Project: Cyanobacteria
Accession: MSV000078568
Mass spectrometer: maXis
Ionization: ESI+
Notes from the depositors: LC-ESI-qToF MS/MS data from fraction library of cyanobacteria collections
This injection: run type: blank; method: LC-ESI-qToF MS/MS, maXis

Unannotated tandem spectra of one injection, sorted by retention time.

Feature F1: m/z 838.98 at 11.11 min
strong (>30%): 226.95
medium (5-30%): 137.09 149.66 158.96 209.18 292.96 294.94 329.02 362.93 404.91 421.22 430.91 456.28 469.92 495.25 498.91 553.33 559.23 566.88 567.90 574.95 583.25 634.88 635.88 654.89 668.45 702.85 703.91 744.69 745.28 770.86 771.85 814.02 835.56 836.62 838.61

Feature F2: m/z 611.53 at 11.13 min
strong (>30%): 611.42 611.92
medium (5-30%): 156.98 158.96 226.95 254.28 270.98 282.31 283.33 311.29 317.22 320.86 326.27 329.25 340.29 361.33 366.79 371.23 406.97 444.36 474.83 521.36 540.81 576.39 576.87 577.35 577.86 582.41 607.89 608.43 608.65 609.09 609.43 609.54 609.67 609.76

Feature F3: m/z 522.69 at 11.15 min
strong (>30%): 522.60
weak (<5%): 104.95 148.00 162.05 184.88 216.92 252.88 266.28 270.31 271.32 272.33 299.20 300.99 320.17 320.86 362.26 371.08 371.15 381.92 456.84 465.52 466.36 473.23 475.39 489.31 490.30 507.53 513.58 519.36 519.43 519.47 520.37 520.58 520.82 522.32 522.47

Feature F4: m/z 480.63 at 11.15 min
strong (>30%): 480.55
medium (5-30%): 61.32 182.13 274.19 428.51 434.26 441.29 446.29 478.35
weak (<5%): 209.88 240.26 242.29 277.90 305.21 342.79 389.74 411.12 413.27 478.51 478.56 480.34 480.38 480.81

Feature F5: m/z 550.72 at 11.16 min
strong (>30%): 550.62
medium (5-30%): 132.98 147.12 158.96 201.53 211.15 226.95 254.29 261.02 270.31 283.26 297.97 298.35 320.88 353.82 381.11 385.18 399.31 427.22 430.90 485.39 492.55 492.60 493.55 494.58 518.35 519.83 523.44 547.37 547.84 548.38 548.45 548.61 548.84 550.39 550.57

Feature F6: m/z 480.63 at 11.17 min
strong (>30%): 480.55
medium (5-30%): 449.25
weak (<5%): 51.14 106.52 159.11 161.40 218.12 226.96 242.28 254.28 256.26 262.09 359.22 375.20 391.21 444.23 450.44 480.27 480.85

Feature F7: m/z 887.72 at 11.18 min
strong (>30%): 549.25 591.26 609.27 610.27 887.57
medium (5-30%): 146.12 158.96 226.95 270.98 273.11 322.87 427.77 503.25 524.83 531.23 532.23 536.24 541.22 548.24 551.27 556.86 578.22 579.25 590.25 592.26 608.26 611.28 616.75 753.53 754.71 859.56 870.55 883.52 885.62 887.65 887.83

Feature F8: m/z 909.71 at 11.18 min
strong (>30%): 226.95 591.26 631.25 637.31 909.55 909.65
medium (5-30%): 198.98 227.95 228.96 265.96 362.93 416.38 430.87 430.91 494.56 503.23 507.15 511.24 515.23 549.25 552.27 559.24 571.25 577.28 582.21 587.26 632.24 634.88 649.46 702.86 770.85 772.51 780.57 796.31 839.51 907.65

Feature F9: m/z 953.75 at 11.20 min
strong (>30%): 629.24 953.58
medium (5-30%): 158.97 226.95 283.26 362.92 363.93 430.92 431.92 440.20 470.24 482.76 495.55 497.23 503.24 514.23 522.60 523.61 541.22 560.23 561.26 570.22 587.26 587.41 588.25 630.24 632.29 643.26 675.27 676.29 719.89 753.09 753.55 754.58 912.50 951.53

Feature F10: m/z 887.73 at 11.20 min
strong (>30%): 591.26 592.27 609.27 887.56
medium (5-30%): 158.97 226.95 294.95 362.92 430.92 431.20 466.54 503.26 515.24 523.62 531.24 532.24 535.22 548.24 550.25 551.27 552.27 559.23 563.26 565.26 590.24 593.25 608.26 609.40 610.27 611.28 753.56 754.56 869.55 884.57 885.64 887.65

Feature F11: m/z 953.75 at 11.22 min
strong (>30%): 629.24 953.57
medium (5-30%): 226.95 514.24 515.23 526.22 553.23 567.24 571.22 583.30 587.26 588.27 630.24 675.28 676.28 677.28
weak (<5%): 147.12 226.99 305.18 430.92 520.27 566.89 571.26 588.33 643.26 659.28 753.55 753.64 754.57 786.79 866.08 887.56 891.51 911.49 939.56 950.81

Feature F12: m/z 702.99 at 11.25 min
strong (>30%): 158.96 226.95 362.92 430.91 669.46
medium (5-30%): 227.96 241.03 242.93 294.94 338.28 431.78 432.91 470.93 475.76 494.56 498.90 499.90 513.31 533.34 566.89 568.84 632.57 634.88 636.80 666.93 669.96 670.47 699.73 700.42 700.46 700.55 700.63 700.78 701.41 702.63 702.87

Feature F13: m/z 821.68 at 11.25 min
strong (>30%): 753.55
medium (5-30%): 149.06 158.96 195.01 196.37 216.92 226.95 242.94 273.00 287.11 296.17 299.07 325.13 362.93 417.93 437.85 455.30 462.38 495.56 520.58 540.48 591.49 595.35 618.51 642.61 684.69 695.38 753.81 754.04 754.55 755.55 817.49 817.61 818.51 819.50 821.66

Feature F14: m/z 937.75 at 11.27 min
strong (>30%): 659.29 933.60 937.58
medium (5-30%): 226.95 504.24 505.25 521.25 537.23 538.22 565.24 566.25 567.25 581.22 582.21 594.28 595.28 608.25 613.24 614.25 629.24 655.30 660.29 661.28 802.56 887.56 932.60 934.60 935.60
weak (<5%): 596.29 607.26 609.26 630.24 634.87 801.56 888.59 938.11

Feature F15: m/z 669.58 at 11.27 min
strong (>30%): 669.47 669.97
medium (5-30%): 158.96 226.95 669.63
weak (<5%): 76.39 132.81 136.11 200.50 227.96 235.13 252.84 291.25 351.20 430.92 432.91 455.32 464.51 536.88 537.35 553.82 563.38 568.97 600.83 602.45 607.38 660.48 665.58 666.55 667.01 667.13 667.39 667.47 667.90 667.98 669.73

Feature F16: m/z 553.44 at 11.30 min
strong (>30%): 497.28 498.28 550.63
medium (5-30%): 106.07 197.10 216.92 226.95 235.97 254.29 257.26 277.17 284.28 310.31 329.83 362.91 363.28 372.10 385.15 441.21 442.24 460.37 465.26 483.27 492.55 493.55 498.17 499.28 534.53 550.55 550.71 551.36 551.63 551.83 553.38
weak (<5%): 271.32 394.44

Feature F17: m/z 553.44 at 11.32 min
strong (>30%): 497.28 550.63
medium (5-30%): 115.10 163.08 171.08 183.12 211.20 223.16 237.16 259.11 268.30 276.18 296.29 298.35 402.97 411.15 432.35 441.22 450.47 460.38 464.53 492.55 492.75 493.57 497.35 498.28 499.29 551.17 551.23 551.36 551.63 553.32 553.38 553.47 553.60 553.84

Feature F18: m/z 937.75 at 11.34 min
strong (>30%): 537.23 659.28 660.29 933.60 934.60 937.58
medium (5-30%): 226.95 503.24 504.25 522.25 538.23 565.25 566.25 567.25 568.25 581.21 594.28 595.28 608.25 609.26 613.24 614.24 629.24 630.24 654.29 655.30 661.28 887.56 888.56 932.59 935.61
weak (<5%): 540.24 568.29 571.22 593.27 656.30

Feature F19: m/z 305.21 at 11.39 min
strong (>30%): 305.16
medium (5-30%): 91.16 158.97 242.93 301.17 302.25 305.21
weak (<5%): 103.00 135.00 147.78 210.22 230.10 233.14 235.12 263.88 266.15 267.19 291.54 301.11 303.14 305.30

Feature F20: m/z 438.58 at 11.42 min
strong (>30%): 438.50
medium (5-30%): 165.02 174.07 184.88 202.96 226.95 252.87 301.21 312.00 320.34 332.18 359.06 371.16 382.62 424.29 438.24
weak (<5%): 303.83

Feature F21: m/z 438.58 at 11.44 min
strong (>30%): 438.50
medium (5-30%): 371.16 413.18 438.24 438.79
weak (<5%): 146.51 155.10 186.88 206.97 214.25 253.88 276.16 353.23 436.40

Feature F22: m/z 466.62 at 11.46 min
strong (>30%): 466.53
medium (5-30%): 97.10 201.63 213.19 226.95 328.92 385.30 421.36 463.28 463.78 464.51
weak (<5%): 466.31

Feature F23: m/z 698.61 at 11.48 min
strong (>30%): 226.95 430.91 698.48 698.98
medium (5-30%): 118.12 133.99 158.96 160.55 189.14 216.92 266.31 279.23 282.31 356.43 362.92 425.14 432.91 444.13 462.85 467.57 488.43 498.90 566.89 600.43 631.48 633.41 634.86 656.44 665.40 681.62 683.55 694.93 695.95 698.55 698.62 698.93

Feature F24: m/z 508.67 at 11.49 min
strong (>30%): 508.58
medium (5-30%): 137.13 158.96 184.88 223.58 226.95 238.91 254.28 255.35 256.26 259.27 270.28 281.88 282.32 284.30 287.31 290.22 310.31 326.35 371.17 397.24 438.19 438.29 439.15 439.40 442.30 464.91 469.32 488.54 489.35 505.52 506.48 506.57 508.79
weak (<5%): 259.11 381.35

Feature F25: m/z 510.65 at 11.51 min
strong (>30%): 508.55 508.58 510.56
medium (5-30%): 112.15 128.95 158.96 170.71 220.73 226.95 254.28 255.28 256.26 256.30 258.28 268.30 280.09 282.31 286.30 288.16 298.35 320.46 362.91 375.19 382.68 419.34 429.22 464.86 466.50 491.17 492.55 507.35 507.81 508.30 510.34 510.38 510.83

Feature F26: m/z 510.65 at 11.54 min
strong (>30%): 508.58 510.56
medium (5-30%): 226.95 254.28 270.31 284.30 510.34 510.85
weak (<5%): 115.11 135.12 203.32 240.26 242.28 242.93 243.28 244.05 256.27 257.26 283.33 293.16 306.89 310.31 313.33 346.61 377.05 463.89 471.36 471.80 485.69 492.61 507.32 507.82 508.35 508.46 508.79 510.43

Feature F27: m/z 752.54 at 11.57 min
strong (>30%): 709.38 710.39 711.38
medium (5-30%): 63.88 68.90 158.96 226.95 294.94 320.86 327.00 381.24 390.90 402.89 432.13 447.91 494.57 495.57 497.32 521.48 566.88 575.17 598.26 654.32 672.77 693.35 695.34 696.36 706.76 710.20 712.38 713.39 714.39 748.85 749.64 750.03 750.49

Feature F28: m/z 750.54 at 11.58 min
strong (>30%): 709.38 710.39 711.38
medium (5-30%): 226.95 712.38 713.40 746.85 747.85
weak (<5%): 158.96 362.92 430.91 494.57 496.58 693.34 714.38 748.57 748.86 750.41 750.76

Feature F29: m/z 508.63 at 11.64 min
strong (>30%): 508.54
medium (5-30%): 226.95 254.28 256.26 282.32 284.29
weak (<5%): 69.44 137.14 158.96 194.09 209.88 225.24 238.25 254.25 257.26 285.30 298.92 314.33 340.06 369.09 369.98 441.14 453.78 466.49 469.35 470.34 472.11 480.83 492.55 495.82 501.14 506.53 508.27 508.33 508.66 508.79

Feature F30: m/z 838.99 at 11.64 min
strong (>30%): 226.95 430.91 566.89
medium (5-30%): 144.09 159.20 228.95 231.06 236.16 237.20 261.88 268.30 271.99 298.97 362.86 362.92 394.39 431.02 431.92 456.84 498.90 503.24 549.18 560.84 565.26 566.25 583.25 596.37 634.87 698.96 702.87 703.88 704.89 770.85 771.52 806.00 838.82

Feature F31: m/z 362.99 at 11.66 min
strong (>30%): 159.00 227.00
medium (5-30%): 86.64 146.15 160.01 214.36 216.96 221.14 228.00 229.01 361.28 361.31 361.36 362.78 363.25
weak (<5%): 363.32

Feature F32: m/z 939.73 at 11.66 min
strong (>30%): 537.35 629.38 659.43 937.79 939.78
medium (5-30%): 227.00 363.01 431.01 503.36 509.34 514.35 515.35 538.35 541.34 541.37 553.35 567.02 567.37 570.35 574.37 581.35 586.39 613.38 614.39 615.38 617.41 630.39 631.38 635.01 647.39 657.46 660.44 661.43 935.81 937.93 939.88

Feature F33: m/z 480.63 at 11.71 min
strong (>30%): 480.66
medium (5-30%): 109.02 159.00 184.53 254.33 270.39 272.32 280.89 287.65 371.24 437.38 445.38 477.91

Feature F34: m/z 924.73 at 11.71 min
strong (>30%): 227.00 503.35 565.37 593.41 607.39 653.45 799.73 920.80 922.21
medium (5-30%): 159.00 363.00 477.37 491.32 494.68 520.36 521.37 537.35 547.36 554.40 566.37 566.41 580.40 581.39 582.40 606.38 608.39 609.40 627.35 645.41 646.44 843.75 871.78 885.76 921.79 923.23 924.78

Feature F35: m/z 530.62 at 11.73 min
strong (>30%): 530.77
medium (5-30%): 159.04 227.06 232.73 313.47 346.95 358.45 363.09 415.97 427.65 441.22 508.42 515.60 519.01 527.64 528.79 530.56
weak (<5%): 125.13 250.30 255.76 297.23 431.11 463.40 470.01 527.82 528.74 530.61 530.64

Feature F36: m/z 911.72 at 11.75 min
strong (>30%): 503.47 552.52 565.50 579.53 607.53 639.57 885.96
medium (5-30%): 227.05 437.38 465.44 480.47 518.46 521.49 535.51 537.47 539.50 547.49 557.50 559.49 577.54 579.59 580.53 591.52 606.52 608.54 631.54 632.53 637.58 638.57 640.58 799.92 843.92 858.96 909.97 910.06 911.98

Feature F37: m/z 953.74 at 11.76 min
strong (>30%): 629.52 954.01
medium (5-30%): 227.05 514.47 515.47 558.48 587.53 588.53 630.53 643.55 675.58
weak (<5%): 159.03 431.11 467.33 497.45 503.46 504.47 509.46 516.48 524.46 535.45 541.49 542.50 553.47 559.49 570.49 571.53 585.51 615.55 631.58 632.58 647.56 676.58 951.05 951.54 952.05

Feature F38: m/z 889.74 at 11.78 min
strong (>30%): 611.42 889.79
medium (5-30%): 537.37 567.43 591.39 609.41 610.42 612.43 887.77
weak (<5%): 227.00 363.02 431.02 465.33 467.34 493.37 494.37 535.38 538.37 539.37 549.38 550.38 551.39 559.36 565.41 567.03 590.39 592.39 608.40 613.43 753.73 845.78 870.76 871.75 885.77 889.94 890.00

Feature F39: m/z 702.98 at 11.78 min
strong (>30%): 159.00 227.00 363.01 431.01
medium (5-30%): 136.13 177.21 192.21 227.99 229.00 252.93 273.24 278.56 305.14 364.01 373.35 375.36 432.05 433.02 454.99 466.64 499.01 500.01 533.53 567.02 569.01 601.62 635.01 669.63 698.65 699.14 699.53 699.60 699.65 700.17 700.63 700.79

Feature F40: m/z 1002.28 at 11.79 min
strong (>30%): 227.00 494.68 495.68
medium (5-30%): 159.00 199.01 236.85 252.93 320.94 330.54 340.27 352.90 363.01 380.01 431.04 465.55 496.67 499.01 581.38 587.36 592.94 603.32 629.39 635.02 652.52 654.65 694.97 703.02 753.83 771.03 864.98 865.70 916.28 939.78 969.97 999.91 1002.01
